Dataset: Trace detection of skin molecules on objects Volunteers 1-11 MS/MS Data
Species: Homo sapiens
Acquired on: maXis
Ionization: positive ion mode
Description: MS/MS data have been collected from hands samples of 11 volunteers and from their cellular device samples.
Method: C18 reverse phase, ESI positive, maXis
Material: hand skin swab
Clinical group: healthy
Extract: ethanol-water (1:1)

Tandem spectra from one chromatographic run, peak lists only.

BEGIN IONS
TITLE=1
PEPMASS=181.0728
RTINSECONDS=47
88.9595 120
89.0120 111
124.0514 227
124.1236 208
136.0339 157
136.0743 254
147.0415 162
158.1495 278
163.0542 157
169.0925 171
169.8641 254
177.1335 176
181.0747 999
END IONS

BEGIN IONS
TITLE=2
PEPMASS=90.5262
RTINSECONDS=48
79.0182 999
88.0231 856
88.1005 53
END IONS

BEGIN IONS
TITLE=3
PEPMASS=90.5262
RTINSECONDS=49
79.0191 422
88.0220 999
90.5232 457
END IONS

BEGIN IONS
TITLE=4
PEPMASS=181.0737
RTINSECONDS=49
97.9669 128
124.0526 174
131.0060 223
131.0375 174
136.0732 138
138.0594 69
139.0309 62
141.9588 92
142.0630 203
144.0708 111
150.0301 183
159.0110 131
159.9695 128
161.9386 180
163.0642 98
163.9435 197
170.0299 115
172.9940 72
177.9734 174
181.0700 999
END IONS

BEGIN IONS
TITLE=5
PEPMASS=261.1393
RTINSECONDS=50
87.0933 590
100.9139 458
130.0488 720
132.0979 786
133.0164 753
152.9626 835
183.0367 917
184.0984 524
191.0578 442
197.1257 868
198.1070 900
198.9561 770
215.0520 507
216.0594 786
219.0546 982
231.2775 802
231.9979 475
238.9440 720
243.1372 786
243.9224 164
244.1150 426
245.0886 524
253.7734 999
END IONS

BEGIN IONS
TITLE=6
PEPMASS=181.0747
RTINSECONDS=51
110.0716 96
113.9805 52
124.0480 77
129.9355 77
133.9746 118
136.0707 115
139.0417 154
140.9571 129
141.9657 96
156.1422 110
157.1329 145
158.9782 137
159.0133 178
159.9703 140
160.0357 143
165.0613 126
168.0155 178
168.0980 189
170.9906 165
174.0339 151
181.0708 999
END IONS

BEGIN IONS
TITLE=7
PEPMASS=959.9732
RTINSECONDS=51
157.0831 211
165.9030 168
205.0704 124
280.0790 236
300.0647 217
337.1542 174
376.8211 217
442.9482 236
623.1322 186
721.0055 37
741.3715 161
761.9662 205
907.1100 168
944.0056 124
959.9731 999
END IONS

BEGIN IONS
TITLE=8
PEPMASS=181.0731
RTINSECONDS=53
75.0962 141
84.9646 175
97.9708 188
111.9639 120
112.0902 218
112.9658 201
113.9636 184
123.0422 171
123.0908 218
124.0577 218
137.0609 154
137.9658 137
139.0730 188
141.9682 98
142.0632 162
143.1127 226
158.9758 137
163.9568 184
163.9950 128
168.9113 184
169.0742 278
178.0025 175
181.0724 999
END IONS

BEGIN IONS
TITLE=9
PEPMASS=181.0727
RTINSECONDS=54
86.0792 114
113.9657 99
121.0371 191
124.0468 132
125.0647 173
139.0332 55
139.9634 129
140.0011 206
141.9682 121
148.1456 66
150.0446 228
159.0159 231
159.9786 191
169.9754 217
181.0739 999
END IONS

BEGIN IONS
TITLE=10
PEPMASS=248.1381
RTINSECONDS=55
116.0689 142
135.0558 371
136.0743 999
137.0756 116
154.0815 110
154.0987 113
177.0379 124
177.0803 84
181.0778 139
198.9535 113
201.1251 76
202.0174 124
208.9478 121
218.9487 39
219.0988 82
225.1187 103
229.0328 82
END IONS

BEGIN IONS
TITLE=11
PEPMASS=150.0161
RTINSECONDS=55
110.0070 593
113.9657 728
118.9644 626
123.0136 406
128.0157 593
130.0535 999
130.9669 694
132.0000 626
135.8969 423
145.0105 829
END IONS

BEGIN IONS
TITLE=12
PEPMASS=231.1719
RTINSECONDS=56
83.9794 253
116.0667 306
118.0844 231
119.0815 373
132.0982 328
155.0087 253
170.0999 45
173.0855 261
176.9745 313
190.8051 231
191.1101 164
199.0264 313
202.0796 119
209.0521 403
227.9566 306
231.1721 999
END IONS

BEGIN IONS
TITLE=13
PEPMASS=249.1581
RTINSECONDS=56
82.0369 307
88.9538 205
114.0911 723
135.0514 557
136.0732 864
137.0726 282
144.1018 384
154.0847 147
160.0308 243
161.0492 83
176.9745 205
181.0511 282
202.1248 352
216.1151 288
221.0787 256
230.9118 333
232.0818 397
244.1183 397
249.1541 999
END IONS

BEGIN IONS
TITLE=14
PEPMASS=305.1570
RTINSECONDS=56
97.9886 276
102.0862 138
107.0730 282
116.9576 214
130.0580 186
132.0982 282
159.1087 331
175.0693 358
186.0141 255
187.1197 117
209.0600 372
209.8717 303
237.8796 296
245.8866 220
272.0559 255
281.0320 248
286.9138 165
295.0697 310
301.3410 200
303.1252 227
305.1582 999
END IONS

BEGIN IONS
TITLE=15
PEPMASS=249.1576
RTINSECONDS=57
84.8730 213
86.0590 175
135.0520 179
135.9711 165
136.0721 999
137.0703 126
137.1542 58
149.9765 112
165.0002 194
172.9810 223
176.9719 204
200.0407 267
202.9316 194
202.9628 97
218.9429 58
219.1431 233
221.0433 150
224.1828 228
232.0800 179
END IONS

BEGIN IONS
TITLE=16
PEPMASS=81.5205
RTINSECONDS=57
79.0210 999
END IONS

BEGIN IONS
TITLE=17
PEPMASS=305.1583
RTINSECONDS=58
106.1366 310
126.0699 426
127.0903 349
151.0086 310
157.0857 341
170.9960 263
194.0731 403
197.2181 147
231.0843 256
241.0579 318
243.2088 287
245.1263 418
245.8960 263
261.1807 341
263.9005 302
265.9043 294
280.8987 263
285.7092 101
286.0152 426
286.9140 217
287.0959 341
287.2307 108
305.1585 999
END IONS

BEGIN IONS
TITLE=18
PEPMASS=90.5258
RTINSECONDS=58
79.0190 472
79.0384 732
88.0227 999
88.1397 205
88.2499 110
90.5280 551
END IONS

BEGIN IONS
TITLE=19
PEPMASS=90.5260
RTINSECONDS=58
79.0172 690
86.8653 264
87.9568 180
88.0246 999
END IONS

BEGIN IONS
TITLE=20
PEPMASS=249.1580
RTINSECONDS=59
86.0959 105
89.9036 150
97.8528 124
115.0726 158
119.0317 180
135.0520 518
136.0724 999
163.0668 180
177.0566 135
179.0842 146
183.0235 146
217.1251 210
225.1427 154
232.0781 214
249.1581 293
END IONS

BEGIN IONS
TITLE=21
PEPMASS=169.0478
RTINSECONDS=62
111.0043 262
123.0754 238
127.9662 256
130.0150 250
149.9650 226
151.0794 369
152.9529 214
169.0484 999
END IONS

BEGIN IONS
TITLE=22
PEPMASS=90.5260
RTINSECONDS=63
79.0175 999
79.5190 366
88.0223 979
88.5247 111
90.5237 646
END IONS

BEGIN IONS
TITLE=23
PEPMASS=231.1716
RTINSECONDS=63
86.0922 491
116.0646 948
131.9977 457
140.9629 711
162.0069 813
178.1273 931
190.9645 339
191.0470 593
195.1316 559
203.1044 999
207.1235 322
207.9688 779
223.0199 525
224.9935 728
225.9611 762
END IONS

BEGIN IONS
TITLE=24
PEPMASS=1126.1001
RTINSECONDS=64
116.0539 556
116.1546 365
125.0581 182
188.0667 764
204.0551 426
205.0975 964
205.1247 460
249.1565 339
447.3463 287
501.1842 278
538.3690 295
604.6542 148
615.7870 356
620.3806 235
623.7289 304
627.8335 52
757.9757 174
781.1367 191
782.6884 122
791.0121 339
839.8896 408
876.3299 391
896.3728 295
917.9495 513
922.0047 999
922.8128 191
923.0175 304
923.6044 269
924.0638 287
945.0092 304
963.2427 226
981.0585 278
1059.8057 226
1063.6552 156
1090.1270 52
END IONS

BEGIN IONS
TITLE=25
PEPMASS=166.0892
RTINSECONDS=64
77.9829 359
79.9268 384
84.9580 999
120.0450 487
120.0796 461
125.9881 615
143.9967 794
149.0670 324
END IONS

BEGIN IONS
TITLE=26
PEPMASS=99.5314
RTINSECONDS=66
79.0182 374
82.0117 408
86.0867 211
88.0221 999
97.0273 333
END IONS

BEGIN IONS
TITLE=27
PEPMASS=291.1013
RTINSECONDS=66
123.0424 294
135.0567 395
136.0709 269
139.0403 529
140.0412 252
142.8726 227
145.0352 344
161.8905 185
162.0627 285
163.0567 319
170.0767 311
179.0630 269
181.0726 487
210.9191 50
217.0460 319
227.8816 327
230.0816 118
232.0195 260
239.0980 411
251.0910 227
257.1656 453
267.0179 353
281.0755 344
289.2128 420
291.1027 999
END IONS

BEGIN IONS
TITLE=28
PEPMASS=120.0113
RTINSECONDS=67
75.0636 211
86.0738 34
120.0098 999
END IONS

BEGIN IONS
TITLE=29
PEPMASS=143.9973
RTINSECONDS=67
102.9684 491
122.0297 806
125.1049 999
125.9864 894
126.1035 456
126.9940 876
END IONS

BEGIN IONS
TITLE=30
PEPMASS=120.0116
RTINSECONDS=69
102.9723 169
103.0248 228
109.0412 96
115.0021 178
120.0082 999
END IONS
